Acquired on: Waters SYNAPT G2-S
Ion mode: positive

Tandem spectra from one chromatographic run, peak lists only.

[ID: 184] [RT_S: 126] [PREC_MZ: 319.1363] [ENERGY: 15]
|m/z|Rel. Int.|
|:---|:---|
|319.1367|999|
|220.0780|515|
|192.9801|462|
|120.0808|397|
|170.0601|347|
|167.0743|325|
|144.0684|318|
|146.0606|304|
|261.1310|290|
|143.0719|287|
|196.0733|285|
|126.0387|280|
|144.0815|277|
|158.0578|270|
//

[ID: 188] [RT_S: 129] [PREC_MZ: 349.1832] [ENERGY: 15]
|m/z|Rel. Int.|
|:---|:---|
|349.1835|999|
|176.0710|30|
|108.0443|10|
|148.0763|5|
//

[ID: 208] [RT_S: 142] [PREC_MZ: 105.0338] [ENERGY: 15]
|m/z|Rel. Int.|
|:---|:---|
|105.0344|999|
//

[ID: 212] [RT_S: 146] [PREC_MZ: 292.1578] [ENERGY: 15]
|m/z|Rel. Int.|
|:---|:---|
|292.1583|999|
|144.1021|604|
|120.0818|415|
|103.0615|409|
|135.0460|328|
|107.0475|294|
|145.0671|290|
|147.0115|272|
|127.0521|254|
|100.1309|234|
|131.0880|230|
|147.0454|226|
|152.9365|226|
|167.9293|226|
//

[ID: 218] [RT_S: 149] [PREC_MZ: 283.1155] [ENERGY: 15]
|m/z|Rel. Int.|
|:---|:---|
|283.1159|999|
|203.9738|38|
|194.0497|36|
|193.0506|34|
|123.0448|34|
|176.1071|32|
|124.1123|32|
|134.0976|30|
|167.0838|30|
|268.1871|29|
|159.0817|28|
|204.9775|26|
|130.0690|26|
|256.0615|25|
//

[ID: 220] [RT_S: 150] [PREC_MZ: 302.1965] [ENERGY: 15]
|m/z|Rel. Int.|
|:---|:---|
|302.1970|999|
|144.1014|122|
|203.0685|115|
|175.9818|84|
|115.0544|82|
|196.1745|75|
|175.0760|70|
|136.0763|69|
|116.0506|56|
|212.0718|56|
|158.9754|55|
|157.1002|53|
|142.0917|52|
|141.0404|52|
//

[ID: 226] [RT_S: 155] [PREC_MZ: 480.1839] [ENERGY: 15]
|m/z|Rel. Int.|
|:---|:---|
|241.0758|999|
|304.1544|924|
|167.0381|850|
|421.1974|844|
|304.1207|778|
|421.2058|772|
|305.1220|707|
|203.0701|578|
|304.1143|485|
|346.1668|469|
|210.0278|455|
|303.1353|403|
|242.0600|397|
|208.0780|368|
//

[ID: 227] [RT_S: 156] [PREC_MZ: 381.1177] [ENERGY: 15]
|m/z|Rel. Int.|
|:---|:---|
|205.0870|999|
|187.1081|395|
|163.1220|223|
|126.0914|168|
|120.0797|153|
|145.0647|101|
|209.0797|98|
|103.0572|88|
|241.0704|84|
|147.9985|83|
|133.0648|73|
|211.0291|71|
|199.0228|68|
|208.0961|66|
//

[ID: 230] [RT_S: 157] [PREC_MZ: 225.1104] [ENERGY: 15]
|m/z|Rel. Int.|
|:---|:---|
|225.1085|999|
|179.1176|675|
|124.0058|591|
|153.0697|559|
|154.0660|548|
|198.8602|527|
|156.0825|512|
|135.0946|464|
|151.1237|431|
|159.0741|424|
|145.1020|408|
|115.0551|398|
|130.0635|368|
|140.0506|368|
//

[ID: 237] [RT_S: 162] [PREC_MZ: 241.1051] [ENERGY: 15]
|m/z|Rel. Int.|
|:---|:---|
|153.0692|999|
|104.0604|972|
|241.1028|972|
|199.1104|866|
|165.0321|813|
|110.9732|758|
|179.9872|742|
|149.0907|707|
|161.9762|707|
|143.0908|672|
|164.0397|654|
|136.0391|636|
|170.9749|636|
|114.9709|601|
//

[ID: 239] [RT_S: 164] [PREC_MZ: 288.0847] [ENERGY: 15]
|m/z|Rel. Int.|
|:---|:---|
|144.1022|999|
|244.1332|929|
|145.0627|816|
|144.0792|788|
|172.0768|788|
|200.0723|718|
|131.0618|676|
|152.9901|676|
|135.0831|661|
|254.2123|661|
|100.0156|633|
|155.0542|633|
|228.0936|633|
|274.1421|633|
//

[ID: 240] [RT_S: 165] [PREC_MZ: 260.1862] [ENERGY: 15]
|m/z|Rel. Int.|
|:---|:---|
|178.9821|999|
|177.9706|820|
|179.9866|603|
|132.0817|583|
|221.0871|583|
|128.0633|554|
|133.9825|464|
|107.0530|435|
|148.0757|435|
|184.0556|435|
|188.1079|415|
|127.0557|413|
|191.1542|386|
|182.0632|366|
//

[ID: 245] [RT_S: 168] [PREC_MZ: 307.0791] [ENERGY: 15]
|m/z|Rel. Int.|
|:---|:---|
|147.9831|999|
|163.0071|984|
|147.0115|431|
|226.9686|197|
|148.9864|64|
|165.9924|54|
|165.0220|50|
|148.0153|46|
|181.0203|39|
|191.0036|34|
|129.0681|33|
|181.0155|31|
|164.0164|31|
|119.0713|27|
//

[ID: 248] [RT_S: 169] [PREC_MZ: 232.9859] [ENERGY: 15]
|m/z|Rel. Int.|
|:---|:---|
|150.9156|999|
|117.0604|878|
|187.1232|564|
|128.0629|548|
|123.0428|508|
|148.0811|508|
|189.0569|508|
|117.0692|491|
|132.9063|427|
|151.0553|409|
|153.0313|379|
|161.0971|379|
|181.1355|354|
|193.8099|354|
//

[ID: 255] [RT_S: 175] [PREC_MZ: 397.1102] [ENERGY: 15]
|m/z|Rel. Int.|
|:---|:---|
|221.0822|999|
|223.0902|233|
|222.0810|159|
|229.0874|107|
|284.0088|99|
|343.0239|99|
|223.0970|98|
|220.1028|92|
|203.0715|85|
|236.0340|85|
|190.9842|82|
|233.1495|72|
|223.0782|71|
|203.0148|69|
//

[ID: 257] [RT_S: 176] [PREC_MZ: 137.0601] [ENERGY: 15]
|m/z|Rel. Int.|
|:---|:---|
|121.0673|999|
//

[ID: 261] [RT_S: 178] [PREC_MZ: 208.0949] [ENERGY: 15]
|m/z|Rel. Int.|
|:---|:---|
|105.0320|999|
|124.0080|999|
|140.9950|999|
|193.0833|897|
|122.0675|816|
|181.1687|816|
|111.0285|754|
|135.0457|632|
|138.9625|628|
|149.9083|571|
|189.0717|550|
|120.0524|530|
|148.0531|530|
|208.0932|530|
//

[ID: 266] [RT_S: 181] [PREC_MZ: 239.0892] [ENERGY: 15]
|m/z|Rel. Int.|
|:---|:---|
|239.0880|999|
|225.1317|567|
|164.1057|461|
|131.0881|423|
|168.0788|423|
|221.9880|413|
|195.0866|375|
|223.0867|375|
|129.0184|346|
|163.0421|336|
|186.9587|336|
|187.0080|317|
|102.9376|307|
|105.0703|307|
//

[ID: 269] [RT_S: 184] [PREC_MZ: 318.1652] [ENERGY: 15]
|m/z|Rel. Int.|
|:---|:---|
|132.1031|999|
|121.9808|882|
|133.9822|829|
|115.0563|712|
|119.0846|563|
|262.1320|553|
|119.0641|478|
|146.0978|478|
|198.0553|468|
|131.0482|457|
|148.0006|450|
|184.0342|446|
|159.0481|436|
|249.1058|436|
//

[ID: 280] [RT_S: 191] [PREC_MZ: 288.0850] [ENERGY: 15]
|m/z|Rel. Int.|
|:---|:---|
|191.0701|999|
|163.0764|904|
|169.1022|724|
|274.1307|683|
|173.0681|619|
|229.0930|579|
|143.0851|563|
|145.1023|558|
|159.0133|512|
|131.0872|494|
|229.8729|494|
|109.0636|483|
|155.0870|453|
|155.0824|441|
//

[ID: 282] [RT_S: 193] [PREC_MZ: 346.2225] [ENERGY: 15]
|m/z|Rel. Int.|
|:---|:---|
|223.0864|999|
|159.1172|881|
|149.9993|858|
|311.2034|764|
|165.9721|729|
|105.0704|694|
|119.0864|576|
|109.1004|552|
|205.1245|540|
|225.1054|540|
|121.0642|529|
|145.1013|529|
|251.0202|529|
|208.9768|505|
//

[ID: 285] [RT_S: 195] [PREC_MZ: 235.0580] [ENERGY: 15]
|m/z|Rel. Int.|
|:---|:---|
|104.0607|999|
|133.9106|880|
|132.9080|843|
|102.0478|749|
|166.0810|683|
|141.9964|670|
|197.0913|670|
|177.9055|631|
|119.0894|618|
|105.0685|605|
|132.9036|584|
|131.0501|539|
|149.0573|526|
|107.0498|519|
//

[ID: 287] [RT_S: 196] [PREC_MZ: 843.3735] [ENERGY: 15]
|m/z|Rel. Int.|
|:---|:---|
|843.3757|999|
|821.3648|374|
|533.4710|365|
|442.4226|360|
|292.0092|320|
|576.0624|230|
|834.0320|215|
|368.7576|210|
|191.0843|205|
|326.6561|195|
|566.6238|190|
|615.0217|190|
|815.8105|190|
|364.3165|185|
//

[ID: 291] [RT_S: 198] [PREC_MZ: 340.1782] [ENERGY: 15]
|m/z|Rel. Int.|
|:---|:---|
|120.0810|999|
|159.9932|868|
|227.0818|868|
|247.8179|808|
|192.0672|737|
|162.9393|672|
|197.0276|655|
|251.8708|622|
|264.0456|606|
|288.3570|557|
|126.9704|524|
|131.0489|524|
|135.0114|508|
|187.9792|508|
//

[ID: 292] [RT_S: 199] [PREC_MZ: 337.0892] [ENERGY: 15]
|m/z|Rel. Int.|
|:---|:---|
|120.0808|999|
|125.0226|777|
|210.0366|621|
|201.1031|522|
|197.0933|500|
|251.8733|466|
|121.0823|411|
|193.0423|400|
|230.0939|400|
|132.9740|389|
|294.0902|389|
|309.1233|389|
|206.0408|366|
|133.9715|355|
//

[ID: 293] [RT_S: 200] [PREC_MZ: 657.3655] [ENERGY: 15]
|m/z|Rel. Int.|
|:---|:---|
|657.3578|999|
|534.2446|558|
|478.7344|550|
|441.1684|418|
|593.7828|372|
|109.0667|364|
|352.9068|364|
|417.1395|356|
|479.1151|349|
|233.1680|333|
|283.0750|333|
|561.0728|333|
|483.0931|325|
|503.8168|325|
//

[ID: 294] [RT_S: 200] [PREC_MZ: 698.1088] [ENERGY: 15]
|m/z|Rel. Int.|
|:---|:---|
|462.6914|999|
|677.8983|882|
|309.1318|726|
|660.6905|700|
|604.5677|649|
|426.1860|597|
|338.9342|571|
|159.0904|524|
|507.1310|493|
|233.1641|480|
|383.0752|480|
|273.0605|480|
|114.0657|467|
|159.0942|462|
//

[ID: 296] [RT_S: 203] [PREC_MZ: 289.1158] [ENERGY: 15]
|m/z|Rel. Int.|
|:---|:---|
|289.1143|999|
|247.1032|337|
|149.1310|267|
|201.1009|267|
|202.0812|265|
|214.0786|257|
|259.1072|257|
|163.0052|239|
|131.0865|237|
|108.8985|225|
|190.0277|225|
|205.0921|225|
|152.0577|220|
|116.9526|215|
//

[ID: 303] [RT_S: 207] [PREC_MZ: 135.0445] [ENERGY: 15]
|m/z|Rel. Int.|
|:---|:---|
|135.0461|999|
|113.0641|932|
|116.8371|893|
|107.0476|660|
//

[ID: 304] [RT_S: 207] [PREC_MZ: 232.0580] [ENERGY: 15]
|m/z|Rel. Int.|
|:---|:---|
|191.9383|999|
|177.0540|919|
|186.0988|856|
|173.9227|793|
|132.8958|777|
|186.0542|698|
|195.0727|698|
|190.0643|666|
|105.0695|650|
|129.0717|587|
|173.9985|571|
|110.0702|555|
|121.0293|553|
|128.0638|507|
//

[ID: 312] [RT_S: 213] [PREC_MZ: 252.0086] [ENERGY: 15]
|m/z|Rel. Int.|
|:---|:---|
|173.9970|999|
|128.0603|929|
|107.0487|684|
|129.0662|666|
|193.0293|666|
|161.0822|649|
|186.0432|614|
|226.0241|579|
|119.0783|526|
|237.0782|508|
|108.9047|491|
|197.1361|491|
|231.0307|451|
|150.9166|438|
//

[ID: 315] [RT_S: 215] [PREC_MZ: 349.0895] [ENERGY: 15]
|m/z|Rel. Int.|
|:---|:---|
|199.0215|999|
|245.0864|556|
|203.1427|391|
|349.0901|347|
|169.9860|339|
|223.0792|339|
|189.0591|330|
|248.0261|330|
|217.1719|320|
|149.9785|313|
|329.2218|313|
|137.0725|304|
|234.0593|304|
|262.8362|295|
//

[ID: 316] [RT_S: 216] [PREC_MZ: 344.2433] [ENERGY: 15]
|m/z|Rel. Int.|
|:---|:---|
|344.2477|999|
|170.0604|858|
|147.1189|848|
|115.0539|688|
|195.0165|613|
|210.0277|603|
|233.8537|519|
|197.1003|490|
|119.0893|452|
|303.0486|452|
|117.0755|443|
|133.0630|405|
|209.9961|405|
|242.0344|405|
//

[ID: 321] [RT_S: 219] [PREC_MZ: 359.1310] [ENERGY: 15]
|m/z|Rel. Int.|
|:---|:---|
|183.1015|999|
|181.0123|725|
|344.1525|613|
|359.1304|559|
|240.1335|525|
|147.9978|513|
|168.0279|500|
|305.1195|488|
|346.2289|488|
|276.9820|462|
|211.0641|450|
|140.0546|425|
|251.1818|425|
|133.1023|400|
//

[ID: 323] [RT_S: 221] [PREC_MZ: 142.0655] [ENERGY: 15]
|m/z|Rel. Int.|
|:---|:---|
|115.0551|999|
//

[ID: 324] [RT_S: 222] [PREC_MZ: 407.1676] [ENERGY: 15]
|m/z|Rel. Int.|
|:---|:---|
|232.0980|999|
|231.1026|797|
|199.1524|658|
|161.0602|637|
|233.1116|546|
|257.1048|521|
|234.0555|470|
|190.0989|418|
|157.9017|359|
|165.0482|341|
|181.0248|324|
|283.7836|324|
|189.0893|316|
|203.0689|316|
//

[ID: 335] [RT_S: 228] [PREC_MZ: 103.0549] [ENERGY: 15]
|m/z|Rel. Int.|
|:---|:---|
|103.0531|999|
|102.0489|423|
|102.1658|117|
//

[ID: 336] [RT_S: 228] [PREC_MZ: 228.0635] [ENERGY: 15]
|m/z|Rel. Int.|
|:---|:---|
|187.0084|999|
|130.0641|577|
|156.0698|433|
|115.0553|391|
|141.1013|330|
|159.0812|330|
|168.0726|330|
|139.0501|309|
|184.2242|299|
|184.9914|299|
|132.9024|278|
|173.0010|258|
|181.0648|258|
|228.0650|258|
//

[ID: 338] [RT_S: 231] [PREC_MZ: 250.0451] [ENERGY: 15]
|m/z|Rel. Int.|
|:---|:---|
|149.9080|999|
|167.9173|557|
|150.9160|455|
|132.9057|416|
|178.0782|293|
|132.9014|216|
|194.1810|197|
|168.9089|190|
|144.0944|173|
|181.1000|173|
|247.2014|166|
|250.0488|162|
|233.0450|159|
|117.9359|156|
//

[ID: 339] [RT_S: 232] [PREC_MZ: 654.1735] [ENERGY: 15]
|m/z|Rel. Int.|
|:---|:---|
|449.0966|999|
|200.0393|899|
|450.1094|648|
|449.1074|381|
|539.2745|345|
|404.1280|326|
|313.3101|306|
|524.0124|277|
|609.0633|272|
|484.4283|248|
|532.4789|248|
|244.0302|233|
|374.3463|214|
|439.2378|214|
//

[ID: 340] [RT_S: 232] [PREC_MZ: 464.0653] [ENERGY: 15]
|m/z|Rel. Int.|
|:---|:---|
|203.0014|999|
|110.0587|364|
|130.0649|321|
|291.1637|313|
|192.9271|300|
|292.0917|285|
|228.1387|278|
|259.1077|271|
|423.0562|264|
|215.1032|260|
|290.1521|257|
|326.9373|250|
|399.1818|250|
|218.0291|242|
//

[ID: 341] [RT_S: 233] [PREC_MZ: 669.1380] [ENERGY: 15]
|m/z|Rel. Int.|
|:---|:---|
|552.4616|999|
|647.1630|877|
|469.2023|581|
|459.9466|571|
|637.4566|550|
|455.8317|530|
|317.1041|428|
|241.0791|408|
|362.1252|408|
|382.1129|408|
|264.0102|377|
|407.9320|367|
|533.2126|367|
|382.0518|347|
//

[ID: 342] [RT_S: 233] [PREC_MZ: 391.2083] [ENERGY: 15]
|m/z|Rel. Int.|
|:---|:---|
|391.2103|999|
|247.9797|245|
|373.1979|245|
|188.9881|214|
|155.0752|190|
|217.0942|187|
|149.0241|170|
|374.2025|167|
|137.1278|152|
|159.1199|152|
|223.0702|132|
|206.0628|124|
|274.0453|124|
|153.9951|120|
//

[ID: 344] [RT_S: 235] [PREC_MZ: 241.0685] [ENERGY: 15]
|m/z|Rel. Int.|
|:---|:---|
|145.1028|999|
|105.0721|880|
|216.0751|856|
|130.0988|797|
|163.8359|773|
|157.0641|595|
|172.0859|559|
|198.0700|488|
|202.8698|476|
|157.9868|428|
|223.0655|416|
|186.0480|404|
|124.9898|392|
|193.8856|380|
//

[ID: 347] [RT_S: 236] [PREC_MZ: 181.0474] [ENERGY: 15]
|m/z|Rel. Int.|
|:---|:---|
|152.0618|999|
|155.0859|735|
|113.9760|716|
|181.0500|528|
|115.0568|490|
|162.0363|358|
|167.0371|358|
|105.0711|339|
|153.0213|320|
|132.0876|302|
|100.9597|298|
//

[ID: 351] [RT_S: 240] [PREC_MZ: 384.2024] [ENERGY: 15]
|m/z|Rel. Int.|
|:---|:---|
|384.2003|999|
|207.1038|614|
|151.0237|544|
|277.9167|403|
|379.0633|393|
|177.9900|342|
|188.0118|332|
|150.0904|322|
|185.1340|312|
|155.9868|310|
|227.9515|302|
|113.9636|282|
|165.1293|282|
|166.0782|282|
//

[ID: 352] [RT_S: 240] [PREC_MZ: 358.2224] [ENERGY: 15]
|m/z|Rel. Int.|
|:---|:---|
|182.0847|999|
|164.0703|891|
|301.1194|876|
|148.9967|720|
|194.1086|692|
|261.1391|676|
|271.0952|676|
|148.9925|571|
|144.1026|553|
|146.0876|553|
|109.9830|538|
|112.9899|538|
|255.1078|522|
|215.1404|507|
//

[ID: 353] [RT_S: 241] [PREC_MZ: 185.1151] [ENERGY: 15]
|m/z|Rel. Int.|
|:---|:---|
|131.0830|999|
|161.0622|804|
|141.0701|463|
|145.0723|366|
//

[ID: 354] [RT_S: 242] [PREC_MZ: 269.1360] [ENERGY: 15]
|m/z|Rel. Int.|
|:---|:---|
|108.0425|999|
|170.0618|793|
|227.0550|661|
|180.0810|617|
|140.8740|588|
|159.0533|588|
|175.0632|588|
|119.0863|573|
|120.0819|558|
|228.0726|558|
|173.0273|542|
|153.0205|529|
|109.9814|485|
|145.0633|455|
//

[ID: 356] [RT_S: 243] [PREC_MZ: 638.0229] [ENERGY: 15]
|m/z|Rel. Int.|
|:---|:---|
|214.0827|999|
|543.3261|927|
|159.1124|754|
|632.0182|621|
|145.0624|535|
|486.3009|468|
|117.0663|461|
|569.8484|457|
|285.1565|434|
|232.0965|377|
|544.3300|349|
|527.2938|343|
|613.3695|336|
|232.0913|302|
//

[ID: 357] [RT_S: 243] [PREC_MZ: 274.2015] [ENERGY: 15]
|m/z|Rel. Int.|
|:---|:---|
|103.0545|999|
|131.0507|752|
|176.9639|328|
|144.1026|246|
|132.9055|185|
|191.9875|164|
|150.9154|147|
|274.2039|141|
|168.9234|138|
|203.1087|104|
|149.9064|99|
|181.8609|89|
|244.0659|84|
|133.9089|81|
//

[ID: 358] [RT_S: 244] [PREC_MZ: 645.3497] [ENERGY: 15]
|m/z|Rel. Int.|
|:---|:---|
|645.3503|999|
|527.2366|248|
|400.1082|194|
|639.9915|194|
|624.6662|191|
|201.8297|188|
|622.5513|176|
|616.3593|155|
|358.0732|143|
|543.3155|138|
|289.9641|137|
|303.0683|137|
|214.9843|134|
|271.8968|125|
//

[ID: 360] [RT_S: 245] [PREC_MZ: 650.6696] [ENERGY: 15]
|m/z|Rel. Int.|
|:---|:---|
|632.6696|999|
|497.2622|979|
|647.3715|964|
|615.3144|928|
|439.2011|911|
|485.7561|911|
|635.9907|876|
|642.6642|876|
|642.3542|789|
|626.3998|753|
|634.6639|736|
|633.9972|719|
|523.7880|701|
|310.0707|684|
//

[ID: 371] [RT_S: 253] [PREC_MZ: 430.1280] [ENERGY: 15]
|m/z|Rel. Int.|
|:---|:---|
|396.1720|999|
|255.0922|904|
|236.0532|731|
|387.1268|701|
|121.1013|671|
|255.1052|639|
|239.1164|622|
|311.1285|611|
|256.1031|597|
|253.1460|567|
|149.1173|537|
|253.1740|537|
|286.0766|522|
|254.0768|507|
//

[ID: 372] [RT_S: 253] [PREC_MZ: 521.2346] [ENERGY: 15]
|m/z|Rel. Int.|
|:---|:---|
|344.1890|999|
|347.0777|383|
|177.0557|373|
|145.1053|291|
|332.0547|242|
|378.9592|242|
|474.5153|238|
|502.1215|238|
|257.0502|218|
|105.0688|204|
|410.0371|199|
|423.0095|199|
|329.2132|197|
|261.0130|194|
//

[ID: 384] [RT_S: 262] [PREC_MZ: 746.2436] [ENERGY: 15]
|m/z|Rel. Int.|
|:---|:---|
|316.1303|999|
|518.0698|679|
|158.0959|577|
|315.1249|526|
|247.9645|505|
|386.0141|494|
|726.1053|484|
|730.0408|453|
|194.0466|433|
|601.2551|412|
|315.1437|401|
|252.0085|391|
|324.0620|381|
|456.1159|381|
//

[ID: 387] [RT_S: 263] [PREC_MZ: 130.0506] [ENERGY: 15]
|m/z|Rel. Int.|
|:---|:---|
|103.0529|999|
|103.0564|709|
|115.0554|453|
|128.0536|436|
//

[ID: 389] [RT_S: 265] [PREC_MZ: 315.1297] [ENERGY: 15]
|m/z|Rel. Int.|
|:---|:---|
|315.1313|999|
|210.8779|433|
|215.1765|433|
|238.1126|312|
|131.0505|298|
|131.0853|298|
|174.0158|277|
|257.0985|277|
|195.9950|270|
|184.0807|263|
|209.1311|256|
|129.0718|241|
|287.1254|241|
|130.0666|213|
//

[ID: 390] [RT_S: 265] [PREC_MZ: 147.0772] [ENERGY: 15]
|m/z|Rel. Int.|
|:---|:---|
|117.0669|999|
|130.0641|805|
|119.0614|555|
//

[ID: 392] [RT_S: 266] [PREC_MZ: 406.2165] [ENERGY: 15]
|m/z|Rel. Int.|
|:---|:---|
|406.2214|999|
|186.9749|297|
|236.9850|288|
|237.9862|288|
|319.0279|197|
|290.0973|191|
|233.1151|190|
|307.0235|173|
|259.7380|166|
|337.6787|160|
|218.9959|142|
|297.0078|142|
|350.4031|142|
|356.0092|136|
//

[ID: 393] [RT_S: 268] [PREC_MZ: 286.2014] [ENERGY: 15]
|m/z|Rel. Int.|
|:---|:---|
|209.8712|999|
|128.0606|420|
|227.8853|378|
|166.9434|267|
|128.0647|261|
|215.8539|252|
|120.9726|247|
|253.2312|222|
|144.1053|212|
|192.8718|182|
|211.0903|182|
|213.9228|182|
|142.0748|177|
|229.8739|166|
//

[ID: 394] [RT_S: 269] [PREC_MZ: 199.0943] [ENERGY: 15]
|m/z|Rel. Int.|
|:---|:---|
|115.0553|999|
|100.9818|710|
|159.0471|518|
|124.0109|457|
|128.0659|349|
|113.9646|325|
|175.0457|289|
|167.0399|265|
|158.0744|253|
|128.0591|241|
|103.0479|237|
|147.0504|229|
|138.9609|205|
//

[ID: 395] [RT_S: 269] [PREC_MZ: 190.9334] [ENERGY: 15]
|m/z|Rel. Int.|
|:---|:---|
|131.0870|999|
|151.0545|815|
|134.9030|522|
|138.0648|461|
|123.1252|425|
|116.0632|384|
|115.0534|323|
|163.1079|323|
|165.0676|261|
|189.0684|245|
|106.0382|230|
|145.0260|230|
|107.0503|230|
|117.0720|215|
//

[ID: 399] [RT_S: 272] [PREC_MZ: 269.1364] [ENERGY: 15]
|m/z|Rel. Int.|
|:---|:---|
|147.1184|999|
|267.3019|824|
|129.0683|750|
|178.0284|719|
|189.8195|701|
|102.0441|666|
|105.0691|648|
|256.1660|561|
|186.8647|543|
|257.8763|526|
|253.1931|491|
|209.8718|473|
|269.1363|473|
|165.0236|456|
//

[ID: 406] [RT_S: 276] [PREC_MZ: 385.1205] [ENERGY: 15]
|m/z|Rel. Int.|
|:---|:---|
|273.1148|999|
|133.0988|913|
|245.1185|792|
|198.0105|758|
|343.0447|758|
|161.0583|706|
|212.0383|706|
|257.1311|655|
|238.0373|637|
|117.0352|620|
|151.9460|620|
|235.8751|620|
|147.9975|586|
|229.8619|586|
//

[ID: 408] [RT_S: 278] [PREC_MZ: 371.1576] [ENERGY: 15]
|m/z|Rel. Int.|
|:---|:---|
|206.0534|999|
|269.0828|578|
|191.1430|554|
|197.0982|554|
|140.0544|493|
|160.0750|493|
|291.9522|493|
|275.7990|481|
|208.8441|457|
|107.0711|445|
|148.1134|445|
|224.1685|433|
|322.1706|433|
|133.9435|421|
//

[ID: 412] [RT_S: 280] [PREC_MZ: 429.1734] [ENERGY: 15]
|m/z|Rel. Int.|
|:---|:---|
|391.1922|999|
|253.1418|955|
|185.1076|722|
|323.1309|722|
|215.9095|674|
|255.0699|662|
|157.1046|602|
|110.9731|590|
|295.9797|578|
|396.2699|530|
|232.0673|518|
|185.9884|505|
|250.9558|493|
|192.0914|481|
//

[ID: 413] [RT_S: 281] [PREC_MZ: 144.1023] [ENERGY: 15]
|m/z|Rel. Int.|
|:---|:---|
|144.1029|999|
|133.0874|472|
|128.0609|270|
|140.0570|203|
|127.0569|189|
//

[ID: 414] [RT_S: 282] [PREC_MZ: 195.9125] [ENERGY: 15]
|m/z|Rel. Int.|
|:---|:---|
|113.9641|999|
|165.0714|768|
|156.0952|507|
|131.0839|492|
|185.0909|415|
|112.9597|398|
|120.9524|323|
|138.9633|323|
|114.9357|277|
|107.0832|261|
|128.0653|261|
|193.9086|246|
|152.0607|215|
//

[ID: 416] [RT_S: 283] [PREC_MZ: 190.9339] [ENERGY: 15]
|m/z|Rel. Int.|
|:---|:---|
|105.0702|999|
|151.0074|769|
|182.9223|655|
|138.8498|494|
|183.8493|425|
|168.8195|402|
|109.0673|356|
|147.9825|344|
|161.0968|344|
|135.0485|333|
|150.8517|333|
|182.8897|321|
|160.8133|276|
|121.0679|264|
//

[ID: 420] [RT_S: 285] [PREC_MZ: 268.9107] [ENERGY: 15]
|m/z|Rel. Int.|
|:---|:---|
|174.9685|999|
|130.0490|901|
|188.1180|881|
|167.9014|842|
|149.9308|783|
|149.9050|744|
|126.0247|705|
|195.9150|705|
|231.0663|685|
|132.9103|666|
|166.0789|666|
|251.1627|646|
|173.0274|568|
|211.9443|509|
//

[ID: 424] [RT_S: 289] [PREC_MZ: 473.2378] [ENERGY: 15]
|m/z|Rel. Int.|
|:---|:---|
|180.1010|999|
|123.0556|946|
|305.1885|666|
|298.1425|515|
|169.0622|463|
|166.0840|310|
|299.0883|294|
|245.1644|263|
|261.0428|258|
|193.0528|252|
|299.1412|248|
|279.2054|237|
|138.0949|226|
|170.0532|221|
//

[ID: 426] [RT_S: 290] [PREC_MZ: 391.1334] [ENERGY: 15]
|m/z|Rel. Int.|
|:---|:---|
|391.1373|999|
|239.0175|405|
|217.0861|283|
|250.0651|263|
|218.1309|218|
|333.8884|218|
|251.1019|213|
|333.0352|213|
|195.1489|203|
|205.0191|187|
|235.0685|177|
|229.9672|172|
|137.0599|167|
|216.0458|167|
//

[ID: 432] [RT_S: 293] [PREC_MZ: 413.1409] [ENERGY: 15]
|m/z|Rel. Int.|
|:---|:---|
|141.1015|999|
|237.1134|525|
|155.0343|500|
|302.1444|491|
|293.3110|432|
|332.7960|381|
|210.8858|373|
|333.1328|356|
|204.0242|339|
|305.1519|339|
|310.8132|330|
|160.9860|305|
|265.8066|288|
|205.1585|271|
//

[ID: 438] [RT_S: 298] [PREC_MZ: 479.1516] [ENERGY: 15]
|m/z|Rel. Int.|
|:---|:---|
|303.1218|999|
|153.0186|192|
|363.4159|146|
|298.0498|140|
|235.0674|138|
|103.0579|125|
|257.8998|112|
|271.0407|109|
|285.1082|109|
|261.0767|104|
|150.0627|101|
|305.2107|99|
|244.0166|97|
|331.0638|96|
//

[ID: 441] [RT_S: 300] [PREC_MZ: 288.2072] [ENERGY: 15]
|m/z|Rel. Int.|
|:---|:---|
|209.8753|999|
|145.1046|951|
|131.0841|478|
|144.1044|467|
|144.1004|424|
|161.1312|401|
|118.0645|324|
|244.0917|316|
|160.9915|309|
|215.8679|302|
|132.9940|281|
|112.1152|274|
|153.0223|274|
|186.0219|274|
//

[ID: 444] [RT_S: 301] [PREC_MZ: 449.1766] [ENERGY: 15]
|m/z|Rel. Int.|
|:---|:---|
|274.1436|999|
|189.0556|572|
|449.1794|318|
|189.0511|236|
|147.0434|152|
|275.1459|150|
|190.0577|92|
|171.0416|86|
|276.1584|83|
|161.0601|72|
|191.0598|52|
|143.0492|51|
|153.1098|49|
|123.0452|48|
//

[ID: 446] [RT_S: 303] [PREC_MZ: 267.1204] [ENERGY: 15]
|m/z|Rel. Int.|
|:---|:---|
|267.1216|999|
|184.8933|403|
|129.0495|359|
|147.1164|353|
|184.0885|335|
|185.1569|291|
|262.7829|291|
|128.0653|273|
|148.9238|266|
|166.0463|260|
|105.0710|254|
|121.1022|254|
|167.0879|254|
|175.0744|254|
//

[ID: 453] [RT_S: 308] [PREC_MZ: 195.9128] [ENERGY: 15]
|m/z|Rel. Int.|
|:---|:---|
|154.0630|999|
|113.9630|557|
|157.9202|557|
|154.0472|506|
|186.7909|493|
|144.1010|367|
|128.0628|354|
|156.0304|329|
|126.0450|278|
|154.9894|278|
|123.0404|240|
|181.0999|228|
|105.0753|215|
//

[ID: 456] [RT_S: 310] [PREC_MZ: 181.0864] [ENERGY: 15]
|m/z|Rel. Int.|
|:---|:---|
|115.0551|999|
|120.0818|767|
|116.0501|743|
|142.0599|651|
|166.1229|441|
|152.0633|325|
//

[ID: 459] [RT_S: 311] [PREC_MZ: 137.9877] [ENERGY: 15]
|m/z|Rel. Int.|
|:---|:---|
|110.0977|999|
|115.0547|790|
//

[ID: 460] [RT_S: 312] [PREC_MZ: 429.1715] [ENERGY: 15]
|m/z|Rel. Int.|
|:---|:---|
|253.1429|999|
|304.8034|666|
|254.0857|491|
|320.0027|428|
|177.0755|404|
|347.9455|396|
|245.0535|365|
|157.1053|349|
|185.9736|309|
|301.9450|309|
|429.1732|309|
|238.0704|301|
|384.1235|293|
|119.0857|285|
//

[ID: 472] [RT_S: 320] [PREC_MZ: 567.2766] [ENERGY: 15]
|m/z|Rel. Int.|
|:---|:---|
|391.2447|999|
|392.2459|271|
|567.2758|255|
|393.2516|66|
|373.2354|27|
//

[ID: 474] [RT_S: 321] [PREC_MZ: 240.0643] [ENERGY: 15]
|m/z|Rel. Int.|
|:---|:---|
|132.9053|999|
|102.9637|878|
|153.0218|860|
|196.9258|860|
|126.0427|732|
|198.0663|638|
|154.0768|567|
|135.9057|512|
|236.8429|512|
|109.0486|476|
|151.9219|457|
|151.0743|439|
|165.0741|421|
|226.0843|402|
//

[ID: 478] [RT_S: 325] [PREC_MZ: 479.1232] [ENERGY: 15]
|m/z|Rel. Int.|
|:---|:---|
|181.0794|999|
|235.0665|917|
|303.0891|859|
|253.9586|852|
|205.1592|835|
|316.9941|835|
|370.2766|802|
|287.9736|786|
|184.9233|770|
|153.0230|737|
|302.1449|720|
|263.9788|704|
|307.1548|688|
|274.0770|655|
//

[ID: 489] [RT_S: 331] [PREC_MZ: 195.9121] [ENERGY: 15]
|m/z|Rel. Int.|
|:---|:---|
|167.8644|999|
|113.9649|847|
|115.0542|762|
|107.0613|660|
|115.9666|626|
|156.9601|610|
|155.1145|473|
|170.0616|457|
|155.1716|440|
|107.0348|406|
|153.0694|356|
|111.9630|338|
|180.0793|237|
|189.9542|237|
//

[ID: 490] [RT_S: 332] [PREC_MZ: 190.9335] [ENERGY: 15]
|m/z|Rel. Int.|
|:---|:---|
|107.0484|999|
|115.0507|641|
|113.9490|447|
|148.0284|358|
|173.1080|358|
|150.1054|343|
|157.0504|340|
|134.8947|328|
|108.9471|313|
|147.0693|313|
|151.0583|313|
|176.1200|313|
|111.9454|268|
|146.0585|268|
//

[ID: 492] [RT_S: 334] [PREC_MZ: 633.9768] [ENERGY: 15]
|m/z|Rel. Int.|
|:---|:---|
|397.1421|999|
|224.0276|641|
|171.1504|611|
|211.8078|597|
|400.0565|581|
|492.1769|581|
|302.0534|567|
|458.0966|522|
|515.2689|522|
|339.1049|507|
|393.1441|507|
|287.1243|477|
|294.0899|477|
|366.2465|462|
//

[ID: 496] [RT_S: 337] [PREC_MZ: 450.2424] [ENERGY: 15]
|m/z|Rel. Int.|
|:---|:---|
|450.2436|999|
|277.1770|111|
|277.1461|59|
|275.1621|43|
|159.9782|42|
|409.9598|41|
|209.0228|38|
|289.2289|34|
|211.0621|33|
|287.1266|32|
|244.0174|31|
|338.2001|31|
|380.2702|31|
|339.0970|30|
//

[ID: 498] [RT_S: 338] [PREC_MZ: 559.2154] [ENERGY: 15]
|m/z|Rel. Int.|
|:---|:---|
|303.0293|999|
|221.1013|716|
|305.3359|688|
|489.4994|635|
|387.2124|580|
|375.9515|540|
|239.1026|500|
|403.0906|486|
|357.1271|446|
|192.0422|419|
|227.1099|419|
|442.0664|419|
|490.3130|419|
|231.9807|405|
//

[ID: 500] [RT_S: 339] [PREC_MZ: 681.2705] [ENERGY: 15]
|m/z|Rel. Int.|
|:---|:---|
|361.0736|999|
|681.2707|412|
|362.0748|102|
|362.0854|77|
|203.0533|63|
|119.0113|62|
|363.0765|40|
|485.9952|22|
//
